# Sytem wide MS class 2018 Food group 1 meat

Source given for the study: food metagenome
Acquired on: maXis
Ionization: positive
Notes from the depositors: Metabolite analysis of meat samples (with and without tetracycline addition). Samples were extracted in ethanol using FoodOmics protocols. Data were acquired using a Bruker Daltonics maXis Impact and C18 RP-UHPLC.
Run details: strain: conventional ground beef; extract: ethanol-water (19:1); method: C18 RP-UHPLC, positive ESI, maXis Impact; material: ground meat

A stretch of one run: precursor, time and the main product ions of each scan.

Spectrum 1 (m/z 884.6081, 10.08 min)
884.6070 100
881.7753 2

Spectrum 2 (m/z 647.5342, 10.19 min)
647.5389 100
645.4747 10
507.4381 16
309.1993 6
216.9219 6
209.2031 5
184.8890 7

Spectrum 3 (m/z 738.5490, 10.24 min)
738.5521 100
735.4932 4
681.4868 4
597.4893 11
226.9509 5
184.0742 39
164.0078 6
158.9645 4

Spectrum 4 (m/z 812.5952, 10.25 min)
810.6234 4
809.6445 4
757.5165 4
627.5835 5
599.5057 7
339.2902 10
336.2669 4
261.2227 8
226.9502 7
207.9976 11
200.9534 5
196.0887 4
185.0803 6
184.0720 100
158.9635 5
146.9814 7
124.9981 5

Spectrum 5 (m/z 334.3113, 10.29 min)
334.3107 100
124.0738 15

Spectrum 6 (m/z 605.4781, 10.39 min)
605.4769 91
603.4586 100
602.4504 5
200.9525 13

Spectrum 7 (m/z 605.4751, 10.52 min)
605.4752 89
603.4589 100
602.5369 4
339.2911 4
319.2243 5
311.2601 4
293.2091 4
200.9504 12

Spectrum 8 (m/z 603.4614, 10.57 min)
603.4590 100
601.5274 20
601.4346 4
293.2137 4
284.8160 4
200.9522 4

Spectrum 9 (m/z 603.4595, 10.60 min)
603.4589 100
601.5267 29
601.4769 9
601.4454 9
319.2231 8
293.2116 5
200.9523 7

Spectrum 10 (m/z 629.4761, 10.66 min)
629.4760 100
627.4767 3
349.2372 3
347.2217 3
293.2070 11
291.1914 4
226.9509 5
200.9516 3
184.8880 4
158.9634 6

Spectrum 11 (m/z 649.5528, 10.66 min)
649.5511 100
647.5308 18
647.4775 10
646.4775 4
631.5316 3
583.4394 5
309.2510 3
226.9503 4
216.9227 4
209.2012 4

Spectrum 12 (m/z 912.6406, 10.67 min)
912.6404 100
200.9505 1

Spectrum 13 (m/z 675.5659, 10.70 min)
675.5673 100
673.5522 9
673.4996 5
673.3926 1
619.4871 2
608.4885 2
607.4894 7
606.4803 3
605.4823 5
563.4453 2
533.4574 1
365.3133 3
226.9514 1
209.1984 2
200.9519 4
185.0734 2
184.0735 14
167.1552 4

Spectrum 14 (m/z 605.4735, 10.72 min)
605.4766 100
603.5342 10
603.4579 98
602.5347 5
602.4523 15
339.2928 6
284.8102 6
265.1738 5
200.9509 13

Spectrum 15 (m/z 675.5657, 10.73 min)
675.5670 100
673.5383 5
673.4984 7
608.4995 4
607.4887 14
605.4711 5
393.3114 2
365.3181 2
347.3035 2
339.2882 2
337.2857 2
311.2597 2
209.2000 2
200.9527 6
184.8881 3
184.0739 8
167.1534 3
139.1183 2

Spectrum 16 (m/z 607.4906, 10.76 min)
607.4918 49
605.4750 100
604.4625 5
593.5249 2
591.5068 2
575.4943 6
339.2905 9
321.2409 3
311.2529 7
237.2222 2
216.9291 2
200.9512 9

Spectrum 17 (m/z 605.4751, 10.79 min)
605.4765 100
603.4607 9
602.5416 3
602.4480 2
379.2897 2
377.2728 2
321.2416 6
313.2726 2
293.2144 4
200.9516 4

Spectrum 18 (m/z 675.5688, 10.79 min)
675.5665 100
673.4993 27
672.4860 2
608.4955 4
607.4888 16
605.4789 6
577.4586 3
508.4063 2
507.4021 7
393.3105 2
337.2861 2
335.2177 3
319.2744 2
216.9240 2
200.9512 4
184.0756 5
125.1058 2

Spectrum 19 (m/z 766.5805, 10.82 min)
766.5814 100
708.4912 1
707.4981 3
697.5405 1
634.5092 2
633.5126 4
632.4852 2
631.4856 5
533.4213 6
279.2752 1
226.9514 4
184.0704 2
158.9636 1
146.9815 2
86.0961 1

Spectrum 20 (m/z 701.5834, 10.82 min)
701.5841 100
699.5647 4
699.4135 9
698.9899 5
698.4901 9
635.5195 4
634.5088 20
633.5057 42
632.4957 16
631.4925 41
589.4568 4
534.4195 17
533.4164 29
226.9547 6
209.1990 5

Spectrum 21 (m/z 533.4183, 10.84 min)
533.4172 100
531.3894 4
530.2671 4
282.2806 5
262.2524 16
226.9521 5
158.9608 4
90.9737 4

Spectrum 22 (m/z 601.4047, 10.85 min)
599.3949 6
535.4225 7
534.4210 37
533.4185 100
226.9510 4
90.9767 7

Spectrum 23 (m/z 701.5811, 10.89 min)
701.5795 100
699.5582 6
699.5090 5
698.5505 8
672.3895 4
635.5016 7
634.5119 42
633.5055 91
632.4969 17
631.4915 41
559.4362 10
534.4160 6
533.4216 15
293.2112 4
226.9524 10
200.9532 4
167.1534 6
90.9772 5

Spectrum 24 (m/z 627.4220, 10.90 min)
624.0290 10
606.5084 4
561.4382 11
560.4379 40
559.4355 100
319.2257 12
313.2771 5
293.2086 10
226.9473 4
90.9751 6

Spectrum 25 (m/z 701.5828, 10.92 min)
701.5839 100
698.5447 2
635.5176 2
634.5106 15
633.5059 31
632.4957 8
631.4908 20
559.4314 2
534.4204 3
533.4176 8
419.3264 2
345.2896 2
339.2885 3
337.2706 1
226.9522 3
168.1564 2
167.1527 9
158.9621 2

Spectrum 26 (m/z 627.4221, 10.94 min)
625.0273 5
624.0355 14
561.4387 15
560.4373 39
559.4341 100
375.2484 5
349.2379 5
319.2220 11
313.2749 7
293.2077 20
226.9487 11
158.9602 5
90.9770 9

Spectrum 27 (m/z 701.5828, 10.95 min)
701.5836 100
699.5625 1
698.5484 2
635.5037 1
634.5093 10
633.5065 21
632.4962 5
631.4958 12
559.4311 1
437.3366 1
419.3271 3
363.2997 1
345.2880 2
340.2953 1
339.2912 4
168.1565 1
167.1534 8
158.9642 1

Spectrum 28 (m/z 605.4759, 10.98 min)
605.4742 100
603.5460 26
603.4608 12
602.4849 8
349.2379 2
313.2754 4
294.2127 2
293.2078 15

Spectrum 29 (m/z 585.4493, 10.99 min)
585.4490 100
583.4326 4
558.0276 3

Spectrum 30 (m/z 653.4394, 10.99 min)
651.5215 9
651.4677 10
650.5530 14
632.5312 7
586.4493 19
585.4503 56
377.2612 8
375.2522 36
339.2887 41
321.2394 20
320.2258 9
319.2252 100
265.2512 7

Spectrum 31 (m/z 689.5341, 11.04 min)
689.5356 100
687.5831 5
687.5106 6
686.5614 5
686.4497 5
631.4918 8
619.4940 6
547.4705 6
407.2748 6
351.2514 11
226.9525 4
216.9213 5

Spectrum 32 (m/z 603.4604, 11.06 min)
603.4614 100
601.5301 2
601.4770 1
547.4320 1
339.2910 1
265.1783 3

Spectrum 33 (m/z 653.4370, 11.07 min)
651.5648 8
587.4576 10
586.4532 38
585.4478 100
375.2440 11
339.2912 7
319.2271 10
226.9508 9
216.9232 6

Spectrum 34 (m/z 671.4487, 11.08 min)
671.4516 6
605.4681 12
604.4652 38
603.4593 100
547.4357 24
419.3318 8
345.2855 5
313.2715 10
200.9512 10

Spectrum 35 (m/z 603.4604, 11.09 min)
603.4603 100
601.5269 3
339.2928 1
266.1786 3
265.1753 9

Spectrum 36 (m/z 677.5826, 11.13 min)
677.5807 100
675.5627 18
675.5118 8
674.5256 6
612.4722 10
611.4654 28
547.4412 5
200.9503 10
184.0713 7

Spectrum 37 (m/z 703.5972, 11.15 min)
703.5983 100
701.5830 32
639.4963 2
638.4813 4
637.4819 11
636.5298 7
635.5181 14
634.5172 8
633.5032 12
632.4977 3
421.3408 4
410.3326 2
362.9269 3
347.3090 4
339.2919 2
226.9517 11
200.9485 2
167.1553 5

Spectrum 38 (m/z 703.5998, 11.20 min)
703.5983 100
701.5836 8
638.4890 2
637.4791 4
636.5294 7
635.5206 17
634.5185 5
633.5105 9
605.4965 1
591.4797 1
535.4330 2
422.3438 1
421.3410 2
362.9260 1
347.3032 2
339.2865 1
226.9498 3
167.1526 3

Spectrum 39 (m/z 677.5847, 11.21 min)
677.5822 100
675.5214 12
612.4702 3
611.4663 11
606.4793 2
566.4576 2
565.4584 4
535.4224 2
421.3426 2
365.3147 4
347.3098 2
313.2807 2
209.2010 4
200.9518 2
184.0731 3

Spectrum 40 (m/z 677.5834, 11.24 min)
677.5828 100
675.5486 3
675.5106 3
612.4564 2
611.4598 3
565.4612 5
535.4263 2
421.3375 3
347.3026 2
209.2015 10
184.0729 2
139.1251 2
90.9768 2

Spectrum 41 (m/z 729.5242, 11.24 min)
727.5989 3
727.5029 3
726.5883 7
686.4400 3
685.4402 3
663.5447 12
662.5410 53
661.6165 3
661.5389 100
660.5248 22
659.5243 61
562.4319 3
561.4475 5
535.4374 4
226.9520 3
215.9990 3
173.9901 4
80.9481 3

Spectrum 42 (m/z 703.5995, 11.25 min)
703.5992 100
701.5831 2
645.3734 2
637.4781 1
636.5244 1
635.5222 2
634.5124 1
633.5161 2
605.4888 2
591.4767 4
536.4416 1
535.4309 5
421.3434 2
365.3138 2
347.3106 1
339.2880 2
209.2009 5
195.1850 2

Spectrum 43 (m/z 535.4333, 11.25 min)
535.4317 100
282.2779 11
265.2729 5
264.2674 40

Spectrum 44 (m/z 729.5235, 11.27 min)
727.5876 3
727.5053 2
726.5935 3
725.5906 3
685.4337 4
663.5458 7
663.5019 4
662.5419 44
661.5359 98
660.5263 44
659.5220 100
562.4555 14
561.4472 17

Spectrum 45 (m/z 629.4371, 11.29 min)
564.4540 1
563.4543 8
562.4543 44
561.4500 100
560.5015 2
377.2679 2
321.2395 4
313.2729 1
90.9761 5

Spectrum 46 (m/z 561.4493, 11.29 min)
561.4503 100
559.5222 14
559.1347 2

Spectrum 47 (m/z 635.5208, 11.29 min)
635.5182 33
633.5078 100
633.4258 3
632.4873 4
603.5376 4
564.4631 3
377.2665 5
339.2898 10
322.2413 3
321.2418 12
313.2724 4

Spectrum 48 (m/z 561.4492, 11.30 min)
561.4482 100
559.5174 5

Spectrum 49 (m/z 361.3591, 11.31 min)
361.3588 100
332.3164 1
163.1210 2
152.1263 3
151.1233 11
150.1165 4
149.1012 2
138.1134 1
137.1055 1

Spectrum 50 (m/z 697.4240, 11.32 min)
563.4583 10
562.4525 40
561.4479 100
560.5054 6
158.9633 5
90.9776 6

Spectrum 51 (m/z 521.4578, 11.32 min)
521.4578 8
283.2827 7
282.2838 9
265.2742 19
264.2679 100
252.2683 13
236.2354 9

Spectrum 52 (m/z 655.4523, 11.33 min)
589.4703 8
588.4704 43
587.4641 100
377.2654 5
339.2884 2
322.2485 2
321.2411 11
319.2230 3
90.9762 3

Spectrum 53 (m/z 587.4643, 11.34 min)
587.4650 100
558.0115 1

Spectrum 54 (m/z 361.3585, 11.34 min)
361.3573 100
332.3201 2
163.1209 3
151.1232 18
150.1150 3

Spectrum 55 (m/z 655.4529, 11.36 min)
590.4786 2
589.4710 7
588.4681 42
587.4654 100
587.3694 1
377.2686 2
339.2913 1
327.2260 2
321.2421 6
319.2245 1
90.9765 4

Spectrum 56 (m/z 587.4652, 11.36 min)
587.5460 14
587.4650 100
587.3763 3
586.5786 2
586.5139 10

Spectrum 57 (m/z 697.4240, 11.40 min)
563.4564 6
562.4540 30
561.5150 5
561.4487 100

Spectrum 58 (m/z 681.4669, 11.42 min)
679.5846 7
679.4592 5
678.5834 18
677.5903 4
615.4915 9
614.4856 47
613.4821 100
90.9780 3

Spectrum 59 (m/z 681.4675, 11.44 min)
679.5956 3
679.4741 3
678.5848 15
678.4522 3
657.4429 2
616.5002 3
615.4813 9
614.4821 40
613.4803 100
549.4528 4
90.9760 3

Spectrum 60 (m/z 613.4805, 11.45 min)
613.4825 100
611.5316 7
549.4439 14
283.2607 8

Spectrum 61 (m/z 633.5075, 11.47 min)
633.5054 100
631.4854 20
562.4590 6
321.2419 6
293.2034 6

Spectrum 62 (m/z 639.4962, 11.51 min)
639.4958 100
637.4503 4
576.4659 7
575.4658 30
311.2950 4

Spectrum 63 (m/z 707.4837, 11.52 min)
707.4756 1
705.7939 1
705.6083 11
704.6008 30
703.5994 8
642.4930 2
641.5033 9
640.5004 52
639.4967 100
576.4644 2
575.4651 8
167.1540 1
90.9766 3

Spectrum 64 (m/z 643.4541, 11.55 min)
641.5406 3
641.5008 3
640.4984 10
577.4763 6
576.4705 42
575.4642 100
574.5271 2
90.9753 4

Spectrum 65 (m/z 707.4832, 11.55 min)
705.6022 9
704.6034 36
703.5924 5
641.4981 7
640.4998 49
639.4973 100
576.4691 8
575.4642 18

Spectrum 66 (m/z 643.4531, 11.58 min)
641.5058 9
640.4974 22
577.4716 10
576.4679 40
575.4643 100
574.5158 7
90.9764 5

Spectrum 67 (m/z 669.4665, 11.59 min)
667.7964 4
667.4533 11
667.1027 5
666.7755 3
613.4864 5
603.4822 8
602.4863 47
601.4814 100
299.1940 3

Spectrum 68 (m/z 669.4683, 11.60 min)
667.7865 4
667.5524 2
667.4591 3
667.1024 4
666.7844 2
666.5110 2
603.4850 12
602.4848 41
601.4813 100
226.9498 4
158.9628 2
90.9766 3

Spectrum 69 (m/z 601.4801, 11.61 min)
601.4816 100
599.5496 7
226.9485 14
158.9636 10

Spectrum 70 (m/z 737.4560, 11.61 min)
735.5186 5
667.5219 5
666.5153 8
613.4760 12
603.4885 14
602.4834 41
601.4796 100
226.9500 7
158.9645 5
90.9784 4

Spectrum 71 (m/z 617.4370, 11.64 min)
615.5748 36
615.4886 21
614.5353 17
558.0156 58
550.4520 54
549.4466 90
540.0106 100
477.9831 49
475.9893 18
455.9843 16
413.9800 15
393.9628 16
353.9520 21
351.9596 17
331.9568 17
291.9349 12
90.9768 13

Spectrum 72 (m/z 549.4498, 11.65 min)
298.3465 29
268.2649 26
264.2675 47
250.2530 100

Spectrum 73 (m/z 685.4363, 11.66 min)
685.4373 100
614.4862 1

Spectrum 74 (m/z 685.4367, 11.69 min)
685.4363 100
